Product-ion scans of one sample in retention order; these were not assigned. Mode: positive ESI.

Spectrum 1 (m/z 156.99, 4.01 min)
vs (> 60 %):
115.964
s (25–60 %):
125.002 106.992 74.938
m (5–25 %):
133.974 97.008 92.948 78.997 126.955
w (≤ 5 %):
53.940 110.071 113.964 72.938 114.966 133.950 102.092 144.965 73.938

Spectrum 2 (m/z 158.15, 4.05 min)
vs (> 60 %):
125.002 106.992 128.951
s (25–60 %):
55.935 135.945 97.008 117.959 146.961
m (5–25 %):
158.154 78.997 153.956 90.948 107.951 88.969 102.092 72.938 114.971 76.933

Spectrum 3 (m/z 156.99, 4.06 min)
vs (> 60 %):
115.964
s (25–60 %):
125.002 106.992 74.938
m (5–25 %):
133.974 97.008 92.948 78.997 126.955
w (≤ 5 %):
53.940 72.938 110.071 113.964 114.966 133.950 102.092 144.966

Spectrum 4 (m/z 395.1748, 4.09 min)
vs (> 60 %):
98.097
s (25–60 %):
311.116
m (5–25 %):
182.154
w (≤ 5 %):
312.118 395.173 99.100

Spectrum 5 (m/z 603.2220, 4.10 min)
vs (> 60 %):
543.200 259.096 567.200 283.096
s (25–60 %):
552.178 255.100 284.103
m (5–25 %):
528.176 519.204 568.201 537.148 585.206 501.191 544.205 437.134 553.180 561.210 165.054

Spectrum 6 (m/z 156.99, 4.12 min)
vs (> 60 %):
115.964
s (25–60 %):
125.002 106.992 74.938
m (5–25 %):
133.974 97.008 92.948 126.955 78.997
w (≤ 5 %):
53.940 72.938 113.964 110.071 133.950 114.966 144.966 116.973

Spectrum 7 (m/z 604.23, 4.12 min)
vs (> 60 %):
570.189 543.200 571.188 283.096 259.096
s (25–60 %):
528.178 544.204 553.180 585.208 552.175 255.101 284.101 567.199 519.198 568.199 537.153
m (5–25 %):
538.157 546.190

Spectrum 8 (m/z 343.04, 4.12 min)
vs (> 60 %):
240.232 343.044 328.021
s (25–60 %):
313.034
m (5–25 %):
285.039
w (≤ 5 %):
329.023 299.017 98.009

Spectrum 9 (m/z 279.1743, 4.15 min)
vs (> 60 %):
211.111 223.111 261.163
s (25–60 %):
221.132 149.023 237.127 195.117 235.148 279.175 219.116 246.140
m (5–25 %):
221.096 218.109 237.162 236.120 220.124 251.142 224.115

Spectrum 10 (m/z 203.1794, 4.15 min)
vs (> 60 %):
203.179 147.117
s (25–60 %):
95.086 109.101 107.086 84.960
m (5–25 %):
119.085 81.070 161.133 133.101 121.101 105.070 93.070 69.070 180.983 148.120
w (≤ 5 %):
175.148 162.973

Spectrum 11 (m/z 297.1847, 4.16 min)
vs (> 60 %):
211.111
m (5–25 %):
261.164 212.114 195.117 227.107 95.086
w (≤ 5 %):
109.101 223.112 297.185 236.120 235.148 107.086 81.070 193.102 93.070 80.981 66.966

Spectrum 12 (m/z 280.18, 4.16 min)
vs (> 60 %):
211.111 223.111 261.163
s (25–60 %):
221.132 237.127 195.117 235.148 219.116 224.115 262.167
m (5–25 %):
221.097 246.140 212.115 237.163 236.119 220.122 236.152 218.108

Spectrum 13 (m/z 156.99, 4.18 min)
vs (> 60 %):
115.964
s (25–60 %):
125.002 106.992 74.938
m (5–25 %):
133.975 97.008 92.948 78.997 126.955
w (≤ 5 %):
53.940 72.938 113.964 110.072 133.950 114.965 116.972 144.966

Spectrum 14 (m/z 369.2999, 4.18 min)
vs (> 60 %):
81.070 95.086 57.071
s (25–60 %):
67.055 121.101 93.070 109.101 69.070 71.086 107.086 135.117 79.055 333.278
m (5–25 %):
169.158 83.086 97.101 133.101 97.065

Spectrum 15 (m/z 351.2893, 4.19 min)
vs (> 60 %):
81.070 57.071 95.086
s (25–60 %):
93.070 67.055 121.101 69.070 107.086 71.086 135.117 109.101 333.278 79.055
m (5–25 %):
97.101 83.086 133.101 55.055 64.010

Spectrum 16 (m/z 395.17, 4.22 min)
vs (> 60 %):
98.097
s (25–60 %):
311.117
m (5–25 %):
182.154 64.998

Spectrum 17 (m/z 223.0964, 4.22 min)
vs (> 60 %):
155.974 149.023
s (25–60 %):
177.956 62.019 156.982
m (5–25 %):
159.946 137.964 200.972 174.993 177.054 55.935 132.959
w (≤ 5 %):
153.959 165.054 93.070 89.940 114.948 103.104

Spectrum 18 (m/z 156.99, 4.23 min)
vs (> 60 %):
115.964
s (25–60 %):
125.003 106.992 74.938
m (5–25 %):
133.975 97.008 92.948 78.997 126.955
w (≤ 5 %):
53.940 110.071 72.938 113.964 114.966 133.950 73.938

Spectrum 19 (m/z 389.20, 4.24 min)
vs (> 60 %):
359.040 374.063
m (5–25 %):
356.053 175.075 360.043 375.066 203.107 313.034
w (≤ 5 %):
195.102 331.045 341.029 326.042 181.086 175.112 327.049 207.101 343.044 192.078

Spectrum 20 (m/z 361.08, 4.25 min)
vs (> 60 %):
345.056
s (25–60 %):
329.061 346.058
m (5–25 %):
361.082 330.032 314.038 344.050 330.065 300.058 331.034 286.042 301.065 302.037 328.056 316.053
w (≤ 5 %):
315.041 327.046 317.057

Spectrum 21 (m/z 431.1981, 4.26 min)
vs (> 60 %):
220.087 431.198
s (25–60 %):
313.145
m (5–25 %):
237.114 195.092 221.090 314.147
w (≤ 5 %):
119.060

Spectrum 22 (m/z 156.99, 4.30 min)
vs (> 60 %):
115.964
s (25–60 %):
125.003 106.992 74.938
m (5–25 %):
133.975 97.008 92.948 78.998 126.955
w (≤ 5 %):
113.964 110.072 53.940 72.938 114.966 133.950 131.974

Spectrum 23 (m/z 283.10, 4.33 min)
vs (> 60 %):
283.096
s (25–60 %):
225.054
m (5–25 %):
240.077 210.067 226.061 239.070 231.899 236.878 241.084 208.883 250.062 268.072 224.083 213.888 222.067 223.074 195.080 265.085

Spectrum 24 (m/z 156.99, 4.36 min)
vs (> 60 %):
115.964
s (25–60 %):
125.002 106.992 74.938
m (5–25 %):
133.974 97.008 92.948 78.997
w (≤ 5 %):
126.955 113.964 53.940 72.938 114.966 110.072 133.950 144.966 73.938

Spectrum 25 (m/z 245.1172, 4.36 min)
vs (> 60 %):
185.096
s (25–60 %):
199.111
m (5–25 %):
227.106 171.080 186.099 184.087 245.116 200.115 171.117
w (≤ 5 %):
181.101 157.101 145.065 209.096 158.072 143.086 170.072

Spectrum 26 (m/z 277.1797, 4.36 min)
vs (> 60 %):
235.169
s (25–60 %):
277.181
m (5–25 %):
57.071 179.107 236.173
w (≤ 5 %):
93.070 81.070

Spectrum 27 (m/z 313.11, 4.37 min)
vs (> 60 %):
227.106 313.106
m (5–25 %):
255.065 240.077 228.109 269.082 298.083
w (≤ 5 %):
270.088 256.071 254.093

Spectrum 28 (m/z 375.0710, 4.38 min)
vs (> 60 %):
360.047 375.071 342.036
s (25–60 %):
344.052
m (5–25 %):
345.023 329.027 64.989 359.039 361.048 316.057
w (≤ 5 %):
343.042 314.041 271.023 286.047 326.042 315.049 317.028 268.038

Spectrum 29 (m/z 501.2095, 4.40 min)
vs (> 60 %):
276.096
m (5–25 %):
189.052 261.073 277.099 501.207 275.088
w (≤ 5 %):
247.092 289.102 231.098

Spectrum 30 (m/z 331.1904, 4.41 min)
vs (> 60 %):
199.112 313.179 227.106 267.174
s (25–60 %):
295.169 211.111 187.112 253.122 285.851 161.096
m (5–25 %):
225.128 239.144 277.159 197.096 147.080 173.096 253.158 239.106

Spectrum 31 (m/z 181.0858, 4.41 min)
vs (> 60 %):
181.086
m (5–25 %):
148.052 116.972
w (≤ 5 %):
166.062 137.059 174.984 138.068 111.969 139.987 163.111 121.064 93.070 107.086 136.052 151.038 157.011 121.101 95.049

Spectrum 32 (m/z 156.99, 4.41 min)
vs (> 60 %):
115.964
s (25–60 %):
125.002 106.992 74.938
m (5–25 %):
133.974 97.008 92.948 78.997
w (≤ 5 %):
126.955 72.938 53.940 113.964 114.965 110.071 133.950

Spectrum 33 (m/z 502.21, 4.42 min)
vs (> 60 %):
276.096
m (5–25 %):
277.101 189.052 261.072 114.091 289.103 502.212
w (≤ 5 %):
247.093 275.088

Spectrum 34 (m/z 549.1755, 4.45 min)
vs (> 60 %):
457.091 443.066 487.138
s (25–60 %):
472.116
m (5–25 %):
454.104 459.106 458.091 443.121 444.072 429.099 427.071 441.096 488.139 415.081 439.082 473.122 445.087 455.111

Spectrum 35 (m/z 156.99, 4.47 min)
vs (> 60 %):
115.964
s (25–60 %):
125.002 74.938 106.992
m (5–25 %):
133.974 97.008 92.948 78.997
w (≤ 5 %):
126.955 110.071 113.964 53.940 72.938 114.967 133.950 116.973

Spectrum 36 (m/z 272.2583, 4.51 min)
vs (> 60 %):
272.258
s (25–60 %):
104.071 58.066
m (5–25 %):
57.071 71.086 85.102
w (≤ 5 %):
102.055

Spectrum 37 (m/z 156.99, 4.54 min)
vs (> 60 %):
115.964
s (25–60 %):
125.002 74.938 106.992
m (5–25 %):
133.975 97.008 92.948 78.997
w (≤ 5 %):
126.955 72.938 63.941 113.964 110.072 53.940 114.966 133.950

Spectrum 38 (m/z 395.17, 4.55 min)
vs (> 60 %):
98.097 311.117
m (5–25 %):
182.154
w (≤ 5 %):
312.120 99.100 335.219 294.090 195.099

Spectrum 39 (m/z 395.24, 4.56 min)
vs (> 60 %):
98.097
s (25–60 %):
311.117
m (5–25 %):
182.154 395.239
w (≤ 5 %):
312.120 99.100

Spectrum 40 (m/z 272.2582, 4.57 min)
vs (> 60 %):
272.258 100.076
s (25–60 %):
104.071 58.066
m (5–25 %):
57.070 71.086
w (≤ 5 %):
254.247 85.102 87.121

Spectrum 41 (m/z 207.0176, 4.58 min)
vs (> 60 %):
115.964
s (25–60 %):
184.969
m (5–25 %):
133.974 174.985
w (≤ 5 %):
184.001 116.972

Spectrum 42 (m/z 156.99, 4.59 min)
vs (> 60 %):
115.964
s (25–60 %):
125.002 74.938 106.992
m (5–25 %):
133.974 97.008 92.948 78.997
w (≤ 5 %):
126.955 113.964 110.071 72.938 53.940 114.967

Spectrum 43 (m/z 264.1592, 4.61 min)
vs (> 60 %):
123.044 166.050
m (5–25 %):
149.023 95.049 57.071 64.049 264.158 111.044
w (≤ 5 %):
93.034 167.053 124.048

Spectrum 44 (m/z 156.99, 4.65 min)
vs (> 60 %):
115.964
s (25–60 %):
125.002 74.938 106.992
m (5–25 %):
133.974 97.008 92.948 78.997
w (≤ 5 %):
126.955 53.940 110.071 72.938 113.964 116.973

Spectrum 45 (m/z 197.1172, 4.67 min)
vs (> 60 %):
81.070 95.086
s (25–60 %):
99.044 197.117 123.117 63.913 63.910 71.050 67.055
m (5–25 %):
57.070 69.070 95.049 109.065 174.984 57.034 81.034 161.096 165.055

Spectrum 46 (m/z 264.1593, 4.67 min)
vs (> 60 %):
166.050 123.044
m (5–25 %):
149.023 95.049 57.071 264.159 111.044
w (≤ 5 %):
81.070 124.047 95.086 93.034 247.071 69.070 81.872

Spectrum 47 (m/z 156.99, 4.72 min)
vs (> 60 %):
115.964
s (25–60 %):
125.002 74.938 106.992
m (5–25 %):
133.974 92.948 97.008
w (≤ 5 %):
78.997 126.955 72.938 113.964 110.071 53.940 133.951

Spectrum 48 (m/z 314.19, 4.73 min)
vs (> 60 %):
198.104
s (25–60 %):
197.096 199.111 183.081
m (5–25 %):
200.119 263.143 211.111 281.153 218.867 185.096 213.127 212.119 173.096 237.127 225.127 161.059 314.187 158.073

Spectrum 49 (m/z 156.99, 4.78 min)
vs (> 60 %):
115.964
s (25–60 %):
125.003 74.938 106.992
m (5–25 %):
133.975 97.008 92.948
w (≤ 5 %):
78.997 110.071 72.938 126.955 113.964 53.940 116.973 114.967

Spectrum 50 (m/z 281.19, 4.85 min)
vs (> 60 %):
225.127 281.190 211.112
s (25–60 %):
239.143 173.096 199.112 95.086 197.096 107.086 187.112 135.080 109.101
m (5–25 %):
197.132 161.096 185.096 69.034 147.080 238.135

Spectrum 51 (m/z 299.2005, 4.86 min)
vs (> 60 %):
199.112 147.080 213.127 211.112
s (25–60 %):
201.127 173.096 187.112 225.127 281.190 299.201
m (5–25 %):
184.088 239.143 57.071 197.096 83.086 185.096 99.081 215.143

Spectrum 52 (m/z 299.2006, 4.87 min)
vs (> 60 %):
199.112 147.080 211.112
s (25–60 %):
213.127 201.128 173.096 187.112 225.128 200.115 281.190
m (5–25 %):
148.084 239.143 57.071 299.201 83.086 214.131 212.116 55.055

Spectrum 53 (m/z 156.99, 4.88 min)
vs (> 60 %):
115.964
s (25–60 %):
125.003 74.938
m (5–25 %):
106.992 133.975 92.949 97.008
w (≤ 5 %):
78.998 72.938 126.955 110.072 113.964

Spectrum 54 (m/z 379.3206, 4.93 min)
vs (> 60 %):
81.070 95.086 121.101
s (25–60 %):
67.055 109.101 93.070 71.086 69.070 107.086 57.071 135.117 361.309 85.102 83.086 79.055
m (5–25 %):
119.086 97.102 139.111

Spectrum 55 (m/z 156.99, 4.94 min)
vs (> 60 %):
115.964
s (25–60 %):
74.938 125.002
m (5–25 %):
106.992 133.975 92.948 97.008
w (≤ 5 %):
78.997 126.955 110.071 72.938 113.964

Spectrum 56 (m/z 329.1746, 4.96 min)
vs (> 60 %):
227.106 311.164 251.143
s (25–60 %):
269.153 215.106 283.168 239.142 199.111 241.158 225.127 265.160 187.112
m (5–25 %):
253.122 293.153 267.138 213.127 236.119 213.091

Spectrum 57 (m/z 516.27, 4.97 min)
vs (> 60 %):
516.265
m (5–25 %):
488.272 487.270
w (≤ 5 %):
75.923 79.102 438.319 143.919 318.238 104.878 132.134 374.253 54.977

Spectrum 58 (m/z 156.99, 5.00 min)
vs (> 60 %):
115.964
s (25–60 %):
74.938 125.002
m (5–25 %):
106.992 133.975 92.948 97.008
w (≤ 5 %):
78.997 126.956 113.964 116.973 110.071

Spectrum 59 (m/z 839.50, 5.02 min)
vs (> 60 %):
839.498
s (25–60 %):
518.295
m (5–25 %):
811.505 632.374 601.330 712.439 645.394 573.338 812.510 627.383
w (≤ 5 %):
519.301 602.336 229.807 395.225 408.260 633.384 197.168 493.604

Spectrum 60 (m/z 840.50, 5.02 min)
vs (> 60 %):
840.502 518.295
s (25–60 %):
811.506 812.511
m (5–25 %):
632.372 519.300 645.395 601.331 573.334 633.375 712.432 602.334 627.379 646.395
w (≤ 5 %):
713.431 585.338 522.326 813.508

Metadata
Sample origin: Euphorbiaceae
MS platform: Q-Exactive Plus
Preparation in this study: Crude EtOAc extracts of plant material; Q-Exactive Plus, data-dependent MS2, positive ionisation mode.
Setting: New Caledonia
Material: plant crude extract
Method: Q-Exactive Plus, ddMS2, positive mode
Extract: ethyl acetate
Project: New Caledonian Euphorbiaceae part1
Accession: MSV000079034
